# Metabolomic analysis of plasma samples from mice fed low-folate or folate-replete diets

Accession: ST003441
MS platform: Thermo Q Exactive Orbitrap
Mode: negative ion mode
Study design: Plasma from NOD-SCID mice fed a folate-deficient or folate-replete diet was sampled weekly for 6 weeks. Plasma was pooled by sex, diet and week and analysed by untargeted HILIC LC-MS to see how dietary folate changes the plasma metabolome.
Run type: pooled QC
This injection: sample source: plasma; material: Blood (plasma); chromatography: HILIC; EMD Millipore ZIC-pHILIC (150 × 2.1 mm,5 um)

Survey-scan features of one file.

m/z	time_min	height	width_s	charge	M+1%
183.067	3.57	1.6e6	13	1	10
137.036	3.65	6.0e5	7	1	7
87.045	3.65	3.5e5	27	1	5
172.958	3.81	7.4e5	15	-	-
279.996	3.91	8.1e5	13	1	9
94.981	4.03	3.9e6	29	-	-
121.030	4.03	3.6e5	23	-	-
204.067	4.05	1.0e6	16	1	12
212.003	4.07	2.8e7	16	1	9
79.957	4.07	2.8e5	17	-	-
91.022	4.11	6.4e5	22	-	-
121.030	4.15	3.7e5	48	-	-
179.035	4.17	6.8e5	17	1	9
172.098	4.17	6.2e5	30	1	10
76.970	4.19	4.5e5	7	-	-
131.072	4.21	3.5e5	24	1	8
222.078	4.23	2.6e5	21	1	13
146.909	4.29	6.4e5	8	-	-
103.040	4.31	1.1e6	17	-	-
148.907	4.31	2.9e5	6	-	-
128.036	4.31	2.7e5	8	-	-
87.009	4.41	1.6e6	6	1	4
91.022	4.55	6.0e5	18	-	-
94.981	4.59	3.7e6	5	-	-
128.036	4.67	1.1e6	22	1	5
218.104	4.67	7.2e5	28	1	10
348.043	4.69	3.1e5	22	1	12
112.052	4.73	3.0e5	14	-	-
172.958	4.75	7.7e5	52	-	-
94.981	4.87	3.8e6	18	-	-
76.970	4.89	4.6e5	75	-	-
166.018	4.91	6.7e5	5	-	-
91.022	4.95	6.4e5	30	-	-
82.954	5.01	2.8e5	11	-	-
111.020	5.03	3.4e5	18	-	-
164.072	5.05	5.0e6	19	1	10
174.099	5.07	2.2e6	20	-	-
166.018	5.07	1.7e6	13	-	-
338.038	5.09	5.8e5	24	1	12
181.051	5.13	1.2e6	14	1	10
172.958	5.23	9.8e5	6	-	-
196.029	5.23	4.5e5	18	1	6
94.981	5.27	3.8e6	5	-	-
103.040	5.39	9.1e5	19	-	-
172.958	5.43	1.3e6	12	-	-
130.088	5.45	2.9e5	5	-	-
172.958	5.51	1.2e6	5	-	-
76.970	5.51	4.7e5	11	-	-
137.105	5.53	3.7e5	5	-	-
89.025	5.57	9.2e6	5	-	-
336.899	5.67	4.3e5	54	-	-
89.021	5.67	4.1e5	9	-	-
304.053	5.69	4.3e5	19	1	8
214.833	5.69	2.7e5	233	-	-
114.936	5.71	3.9e5	189	-	-
130.088	5.73	1.0e7	16	1	6
94.981	5.73	4.1e6	21	-	-
137.105	5.73	1.6e6	14	-	-
281.249	5.73	8.4e5	5	1	17
187.049	5.73	4.6e5	9	1	17
87.009	5.73	3.1e5	18	-	-
212.835	5.73	2.8e5	233	-	-
89.025	5.75	1.1e8	12	1	0
90.028	5.75	3.9e6	12	-	-
270.976	5.75	3.1e6	16	-	-
288.986	5.75	1.0e6	15	-	-
348.954	5.75	4.8e5	18	1	21
192.998	5.75	4.5e5	16	-	-
271.975	5.75	3.5e5	16	1	26
287.990	5.75	3.2e5	15	-	-
187.042	5.77	2.9e7	14	1	7
186.046	5.77	7.1e6	13	1	6
269.979	5.77	7.7e5	16	-	-
193.072	5.77	4.0e5	16	1	10
366.964	5.77	3.6e5	16	1	19
121.030	5.77	3.0e5	66	-	-
115.021	5.79	4.6e5	14	-	-
221.013	5.79	3.4e5	18	-	-
128.997	5.79	3.1e5	409	-	-
89.022	5.83	7.5e5	15	-	-
89.003	5.83	3.0e5	13	-	-
196.867	5.83	2.9e5	231	-	-
166.055	5.85	3.9e6	320	-	-
194.869	5.85	3.4e5	231	-	-
89.028	5.89	5.3e5	7	-	-
76.970	5.89	4.4e5	6	-	-
103.040	5.93	6.6e5	15	-	-
91.022	5.95	5.2e5	43	-	-
172.958	6.03	8.8e5	5	-	-
137.105	6.17	1.5e6	16	-	-
304.053	6.17	2.9e5	12	-	-
172.958	6.19	1.4e6	17	-	-
267.074	6.21	2.6e6	17	1	11
135.032	6.23	5.4e5	17	1	6
196.073	6.27	3.8e5	15	1	9
148.044	6.30	1.2e6	6	-	-
121.030	6.30	3.0e5	134	-	-
111.020	6.32	3.6e5	6	-	-
89.025	6.34	2.0e6	29	-	-
155.010	6.38	4.9e5	13	1	5
128.036	6.40	7.3e6	15	1	6
148.044	6.42	1.7e6	12	1	12
302.001	6.42	1.2e6	17	-	-
172.958	6.42	1.1e6	7	-	-
414.171	6.42	4.3e5	19	1	25
203.083	6.44	9.4e6	15	1	12
377.049	6.44	1.2e6	18	1	15
225.065	6.44	7.9e5	19	1	12
154.058	6.44	7.2e5	15	-	-
322.010	6.44	5.6e5	21	1	12
116.051	6.44	2.8e5	15	-	-
139.052	6.44	2.7e5	14	-	-
429.155	6.46	4.8e5	14	1	27
91.022	6.54	4.8e5	25	-	-
94.981	6.56	3.8e6	11	-	-
172.958	6.62	2.0e6	12	-	-
139.007	6.64	6.3e5	88	-	-
172.958	6.68	2.0e6	10	-	-
187.073	6.68	5.4e5	13	1	8
105.936	6.70	3.0e5	244	-	-
137.036	6.76	5.5e5	5	-	-
124.992	6.84	1.1e7	12	1	2
119.035	6.84	1.1e6	13	-	-
146.046	6.84	4.4e5	15	1	7
205.833	6.84	3.9e5	215	-	-
163.062	6.86	7.9e6	14	1	6
327.131	6.86	6.6e5	11	1	13
185.043	6.86	3.3e5	12	1	7
223.028	6.88	6.0e5	17	1	7
137.036	6.90	1.4e6	12	1	7
189.041	6.90	6.4e5	13	1	9
153.031	6.96	2.7e5	14	1	8
243.063	6.98	2.8e6	14	1	10
91.022	7.02	5.0e5	11	-	-
170.997	7.04	6.6e5	111	-	-
173.958	7.04	3.2e5	88	1	15
172.958	7.06	3.0e6	14	-	-
154.948	7.06	1.6e6	51	-	-
203.835	7.08	3.7e5	215	-	-
199.038	7.14	3.1e5	13	1	6
172.958	7.16	2.6e6	19	-	-
259.130	7.16	3.6e5	18	1	15
290.037	7.20	3.0e5	17	-	-
255.133	7.22	2.7e5	13	1	11
116.072	7.24	6.2e6	14	1	6
122.086	7.24	5.4e5	12	-	-
151.027	7.28	3.1e6	13	1	5
129.020	7.28	3.0e5	29	1	8
89.025	7.30	7.3e5	56	-	-
91.022	7.30	4.3e5	13	-	-
191.020	7.30	3.7e5	27	1	7
173.057	7.40	2.6e5	13	1	7
152.996	7.44	1.2e6	12	1	4
187.098	7.46	2.9e5	17	1	11
134.865	7.50	2.8e5	131	-	-
251.102	7.50	2.7e5	11	1	13
94.981	7.52	4.1e6	38	-	-
114.056	7.52	2.4e6	13	1	6
120.070	7.52	5.6e5	12	-	-
132.868	7.60	4.1e5	132	-	-
179.057	7.68	2.9e5	17	1	16
354.033	7.70	1.8e6	15	1	13
202.049	7.70	7.3e5	15	1	10
391.156	7.70	4.6e5	15	1	16
180.067	7.72	6.5e6	13	1	10
383.124	7.72	7.2e5	11	1	19
190.094	7.74	1.9e6	14	-	-
364.060	7.74	4.8e5	14	1	10
91.022	7.78	4.8e5	29	-	-
105.019	7.78	4.2e5	12	-	-
149.046	7.82	4.1e5	13	1	5
123.902	7.83	5.5e5	37	-	-
76.970	7.91	5.0e5	140	-	-
292.892	7.95	2.7e5	82	-	-
94.981	7.97	4.2e6	22	-	-
91.022	7.97	4.4e5	18	-	-
172.958	7.99	3.0e6	24	-	-
154.948	7.99	1.5e6	39	-	-
170.997	7.99	6.6e5	38	-	-
143.108	7.99	4.0e5	287	-	-
277.087	8.01	3.2e5	11	1	12
361.008	8.07	3.2e5	14	1	12
172.958	8.13	2.9e6	13	-	-
173.094	8.13	5.6e5	13	1	9
164.039	8.23	4.0e5	11	-	-
167.021	8.31	2.0e7	11	1	6
335.050	8.31	6.0e6	8	1	10
170.997	8.31	6.0e5	9	-	-
189.003	8.33	4.5e5	11	1	5
168.019	8.33	2.9e5	11	-	-
76.970	8.37	4.9e5	38	-	-
91.022	8.37	4.4e5	13	-	-
165.041	8.39	5.2e5	11	-	-
245.044	8.39	4.7e5	9	1	8
169.850	8.39	3.9e5	7	-	-
167.852	8.39	3.0e5	8	-	-
80.917	8.41	8.3e5	5	-	-
78.919	8.41	7.3e5	5	-	-
222.765	8.41	4.6e5	8	-	-
224.763	8.41	3.7e5	8	-	-
